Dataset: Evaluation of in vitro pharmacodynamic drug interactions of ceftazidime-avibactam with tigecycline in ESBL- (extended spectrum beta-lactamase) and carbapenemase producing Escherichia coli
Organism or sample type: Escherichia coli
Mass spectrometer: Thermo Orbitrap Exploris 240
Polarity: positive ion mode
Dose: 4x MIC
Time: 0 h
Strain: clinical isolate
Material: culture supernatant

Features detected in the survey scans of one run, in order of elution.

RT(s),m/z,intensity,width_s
1,72.0806,2.2e6,5
2,90.0548,3.3e6,4
2,104.0705,1.3e6,3
2,74.0599,9.1e5,2
4,150.0581,2.9e6,10
5,132.1017,7.4e6,9
5,104.0705,1.3e6,7
8,76.0392,8.1e5,7
9,74.0599,9.0e5,8
10,132.1017,7.1e6,5
10,130.0497,1.2e6,8
10,60.0443,1.2e6,7
12,147.1126,7.6e5,12
13,132.1018,6.6e6,6
14,70.0650,3.4e6,9
14,76.0392,8.1e5,22
15,86.0963,3.4e6,10
15,158.1174,6.4e5,13
16,150.0581,2.9e6,15
16,104.0705,1.4e6,5
17,106.0497,1.3e6,10
18,70.0650,3.5e6,6
18,147.1127,7.1e5,11
20,106.0498,1.3e6,7
23,132.1017,7.2e6,4
23,90.0548,3.3e6,11
23,132.0653,2.8e6,12
23,130.0497,1.2e6,28
24,86.0963,3.5e6,11
24,104.0705,1.4e6,19
27,90.0548,3.3e6,15
27,72.0806,2.3e6,23
28,74.0599,9.1e5,17
29,132.1017,7.3e6,6
29,60.0443,1.3e6,24
31,132.1017,6.8e6,5
31,74.0599,7.7e5,6
37,70.0649,3.5e6,17
37,86.0963,3.5e6,18
38,132.0653,2.7e6,66
39,60.0443,1.2e6,4
39,132.1017,6.8e6,5
41,708.5106,2.3e6,7
42,628.1940,1.1e6,6
42,530.3472,1.0e6,5
42,685.4345,9.0e5,7
42,371.1011,8.8e5,6
42,702.2125,6.9e5,9
42,554.1754,6.2e5,6
43,485.2895,4.7e6,6
43,502.3160,3.9e6,6
43,228.1957,2.2e6,8
43,438.3786,8.8e5,6
43,406.2434,7.7e5,6
43,496.4204,7.2e5,6
43,452.3943,6.1e5,6
43,702.5352,5.9e5,6
44,333.2997,4.3e6,6
44,350.3263,4.1e6,6
44,468.3892,1.9e6,6
44,424.3631,1.8e6,6
44,512.4152,1.7e6,6
44,556.4414,1.7e6,6
44,318.2400,1.6e6,5
44,600.4675,1.3e6,6
44,526.4310,1.2e6,6
44,570.4569,1.1e6,6
44,482.4048,1.1e6,6
44,644.4937,1.0e6,6
44,614.4831,9.9e5,6
44,380.3368,9.4e5,6
44,658.5091,7.8e5,6
44,319.2841,7.2e5,6
44,475.2971,7.1e5,7
44,363.3103,7.0e5,5
44,151.0963,6.1e5,6
44,688.5195,6.0e5,6
45,680.4792,7.6e6,8
45,610.1834,1.5e6,7
46,415.2113,7.7e6,6
46,338.3415,4.9e6,8
46,280.2633,4.9e6,6
46,536.1649,4.5e6,7
46,268.2270,3.8e6,6
46,432.2379,2.6e6,6
46,292.2270,2.0e6,6
46,314.2687,1.8e6,6
46,310.2375,1.7e6,6
46,60.0443,1.2e6,11
46,336.2507,1.0e6,6
46,334.2349,9.2e5,6
46,279.2316,7.2e5,7
46,308.2219,6.9e5,6
46,263.2367,6.0e5,6
47,387.1929,4.4e6,6
47,298.2738,2.9e6,6
47,312.2531,2.3e6,6
47,313.2483,2.1e6,5
47,252.2321,1.1e6,6
47,494.2833,6.4e5,5
48,294.2425,3.4e6,7
48,347.2327,1.9e6,5
48,316.2844,1.8e6,5
48,373.2331,1.4e6,4
48,472.3016,1.4e6,5
48,130.0497,1.4e6,11
48,384.2855,9.1e5,5
48,418.2698,8.8e5,5
48,270.2426,8.4e5,6
48,396.2854,7.0e5,4
49,359.2174,3.7e6,4
49,299.2327,3.2e6,5
49,327.1912,2.6e6,6
49,226.1800,2.2e6,4
49,333.2170,2.2e6,4
49,341.2068,1.6e6,3
49,298.3466,1.2e6,5
49,200.1644,1.2e6,4
49,278.2476,1.1e6,5
49,309.2269,9.7e5,4
49,244.1906,9.5e5,4
49,330.2637,9.1e5,4
49,186.1487,7.3e5,4
49,344.2423,6.8e5,6
50,356.2541,6.9e6,3
50,467.3225,3.7e6,3
50,305.1857,3.5e6,4
50,368.2541,3.5e6,3
50,325.1755,2.9e6,4
50,331.2008,1.6e6,4
50,181.1334,1.4e6,4
50,301.2119,1.2e6,4
50,397.2111,1.1e6,4
50,420.2490,1.0e6,4
50,352.2229,8.1e5,4
50,341.2433,8.1e5,4
50,315.1911,7.4e5,6
50,434.2646,6.9e5,4
51,271.2015,6.2e6,4
51,489.3067,5.2e6,4
51,213.1596,4.6e6,5
51,392.2541,4.2e6,4
51,552.3386,2.6e6,3
51,505.3016,2.6e6,4
51,354.2385,2.5e6,6
51,552.3750,2.0e6,5
51,158.1174,1.8e6,15
51,471.2921,1.7e6,5
51,261.1596,1.7e6,4
51,358.2334,1.6e6,4
51,346.2605,1.6e6,5
51,358.3677,1.3e6,4
51,386.2283,1.2e6,4
51,287.1963,1.0e6,4
51,425.2755,1.0e6,5
51,414.2597,9.5e5,4
51,378.2385,8.7e5,4
51,460.2636,8.0e5,9
51,417.2165,6.6e5,7
51,247.1439,6.2e5,15
51,424.2442,6.1e5,4
51,192.1017,6.0e5,17
51,416.2392,6.0e5,6
51,245.1282,6.8e6,7
51,257.1857,4.7e6,10
51,498.3027,1.3e6,4
51,324.1915,1.2e6,12
51,429.2704,1.2e6,8
51,769.5253,1.0e6,3
51,553.3332,9.6e5,5
51,442.2657,9.0e5,5
51,409.1832,7.7e5,3
51,359.1810,7.0e5,4
51,612.3341,6.9e5,4
52,369.1653,2.3e6,8
52,489.2369,1.2e6,9
52,553.8007,9.9e5,6
52,511.2869,9.5e5,6
53,303.2138,1.3e6,6
53,376.2551,8.8e5,6
54,527.2819,9.6e5,12
54,403.1494,8.7e5,9
54,586.2862,8.4e5,7
54,195.1224,8.1e5,11
54,166.1135,6.2e5,7
55,227.1388,3.2e6,15
55,497.2711,2.6e6,9
55,261.1267,1.2e6,11
55,364.1839,1.0e6,8
55,327.2104,7.4e5,27
55,397.2442,6.4e5,17
56,415.2547,3.8e6,11
56,191.1541,3.7e6,11
56,463.2884,2.3e6,9
56,411.2598,1.9e6,14
56,261.1229,1.8e6,15
56,479.2624,1.6e6,9
56,371.2285,1.1e6,17
56,440.2498,9.5e5,9
56,291.1700,9.1e5,14
56,179.1541,7.9e5,10
56,431.2497,6.2e5,13
57,118.0861,4.9e6,37
57,479.2969,2.1e6,13
57,270.1921,1.8e6,13
57,213.1232,1.5e6,21
57,321.1805,1.0e6,8
57,177.1384,6.3e5,11
58,255.1700,3.9e6,7
58,259.1649,1.8e6,7
58,151.1227,1.1e6,13
58,360.1582,1.1e6,7
58,328.1864,9.7e5,7
58,243.1490,7.1e5,8
58,414.2344,6.4e5,15
58,173.1282,6.3e5,18
59,376.1861,3.0e6,7
59,485.2598,2.1e6,4
59,584.3279,1.6e6,5
59,340.1863,1.5e6,7
59,360.1914,1.2e6,19
59,355.1495,8.4e5,12
59,244.1370,6.2e5,10
59,675.4635,6.0e5,7
60,413.2754,7.5e6,7
60,366.2358,6.0e6,11
60,332.2176,4.8e6,21
60,242.1861,3.8e6,22
60,382.2098,3.4e6,11
60,683.4689,3.3e6,6
60,782.5369,2.8e6,6
60,318.2019,2.5e6,15
60,374.2282,1.8e6,17
60,247.1108,1.8e6,9
60,364.2201,1.7e6,10
60,412.2225,1.3e6,5
60,295.1106,1.2e6,5
60,185.1646,1.2e6,17
60,449.2731,9.3e5,8
60,686.4526,8.6e5,5
60,345.2510,8.2e5,5
60,183.1125,7.8e5,18
60,443.2497,7.1e5,12
60,570.3486,6.9e5,7
60,228.4167,6.8e5,6
60,584.3644,6.4e5,6
61,588.4320,7.5e6,6
61,669.4533,5.8e6,6
61,427.2910,5.6e6,7
61,181.0969,4.6e6,10
61,289.1542,4.2e6,6
61,586.3800,3.9e6,7
61,659.4693,3.8e6,14
61,657.4535,3.1e6,11
61,360.2125,3.0e6,13
61,350.1740,2.7e6,17
61,199.1802,2.6e6,8
61,471.2445,2.5e6,7
61,376.2225,2.3e6,7
61,461.2728,2.1e6,14
61,385.1965,1.8e6,6
61,709.4820,1.8e6,7
61,588.3419,1.5e6,5
61,505.3013,1.4e6,6
61,316.1288,1.4e6,9
61,441.2971,1.2e6,7
61,754.5055,1.2e6,9
61,766.5058,1.2e6,6
61,532.3097,1.2e6,15
61,620.3642,1.2e6,5
61,511.3315,1.2e6,9
61,337.2229,1.1e6,11
61,477.2466,1.1e6,8
61,780.5211,1.1e6,5
61,74.0599,1.1e6,43
61,707.4665,1.0e6,7
61,622.4161,1.0e6,6
61,380.1941,9.8e5,12
61,693.4508,9.4e5,7
61,408.2489,9.2e5,9
61,445.3015,9.0e5,9
61,211.1075,8.8e5,20
61,586.3257,8.7e5,5
61,169.0969,7.3e5,21
61,586.4159,7.1e5,4
61,201.1595,6.8e5,4
62,199.1075,4.1e6,23
62,489.2735,3.6e6,18
62,330.2383,2.8e6,10
62,572.4009,1.3e6,17
62,246.1826,1.1e6,14
62,572.3101,8.1e5,5
62,681.4512,7.0e5,16
62,740.4902,6.9e5,6
62,329.2198,6.4e5,7
63,394.2332,2.3e6,17
63,313.1544,6.1e5,9
64,643.4377,4.0e6,10
64,314.2071,3.9e6,21
64,655.4377,3.5e6,9
64,336.1914,1.6e6,21
64,548.2836,8.3e5,12
64,641.4219,7.1e5,13
64,435.2574,6.7e5,8
64,326.2071,3.7e6,26
64,199.1439,2.3e6,20
64,350.2046,1.9e6,16
64,631.4380,1.1e6,11
64,171.1490,1.0e6,22
64,201.1231,9.8e5,21
64,247.1898,6.2e5,11
65,88.1119,8.9e5,15
66,560.4009,2.8e6,13
66,338.2046,2.4e6,15
66,147.1126,1.1e6,71
66,366.1786,1.0e6,19
66,378.2132,7.8e5,24
67,354.1786,1.4e6,16
68,544.3698,8.1e5,14
69,120.0806,1.4e6,13
71,155.0813,1.6e6,22
78,594.3972,6.1e5,34
79,154.0861,2.7e6,13
84,120.0806,1.1e6,6
85,332.3309,7.6e6,29
85,304.2996,3.7e6,29
85,299.2326,6.1e5,5
86,354.2384,1.2e6,5
86,251.1586,6.5e5,20
87,340.2228,5.5e6,5
87,370.2697,4.1e6,5
87,251.1567,7.8e5,14
87,341.2068,7.2e5,5
87,373.2331,6.0e5,4
88,297.2170,2.0e6,5
88,252.1474,1.1e6,17
89,327.1912,1.1e6,6
89,305.3029,1.1e6,23
89,603.3954,9.7e5,5
89,283.2013,7.6e5,5
89,400.2802,6.5e5,5
90,301.2119,2.0e6,6
90,359.2174,1.6e6,5
90,381.1993,6.3e5,5
90,397.1732,6.2e5,5
91,154.0861,4.8e6,14
91,313.1544,6.5e5,6
92,356.2541,4.1e6,5
92,325.1755,2.6e6,5
92,195.1127,2.4e6,5
92,365.1857,2.0e6,4
92,467.3225,1.8e6,5
92,239.1489,1.2e6,6
92,386.2648,9.7e5,5
93,368.2541,6.5e6,4
93,331.2013,5.0e6,4
93,144.1018,4.2e6,4
93,287.1963,3.7e6,4
93,363.2276,2.4e6,4
93,357.2018,1.4e6,5
93,349.2119,1.4e6,4
93,372.2489,1.2e6,4
93,397.2119,1.2e6,4
93,181.1334,1.2e6,5
93,339.1701,1.1e6,4
93,112.1120,9.0e5,5
93,362.2071,8.9e5,5
93,335.1963,8.9e5,5
93,393.2020,7.1e5,4
93,253.1541,6.3e5,5
93,239.1754,6.2e5,4
94,275.1424,6.6e6,4
94,213.1232,5.5e6,4
94,261.1231,5.4e6,4
94,192.1018,5.2e6,4
94,191.1541,4.8e6,3
94,243.1702,3.6e6,4
94,177.1385,3.0e6,3
94,273.1807,2.1e6,4
94,311.1598,2.0e6,4
94,453.3069,2.0e6,4
94,359.1598,1.9e6,5
94,294.1809,1.6e6,4
94,195.1225,1.6e6,6
94,239.1389,1.3e6,11
94,370.2334,1.3e6,5
94,343.1862,1.1e6,4
94,402.2385,9.7e5,5
94,167.0813,9.5e5,3
94,187.1228,9.3e5,3
94,384.2491,7.9e5,4
94,251.1753,7.3e5,4
94,319.1685,7.2e5,4
94,614.4117,6.8e5,5
94,188.2007,6.4e5,3
95,151.1228,7.0e6,5
95,178.0684,4.5e6,4
95,163.1229,1.3e6,10
97,120.0654,3.2e6,243
97,243.1491,2.2e6,6
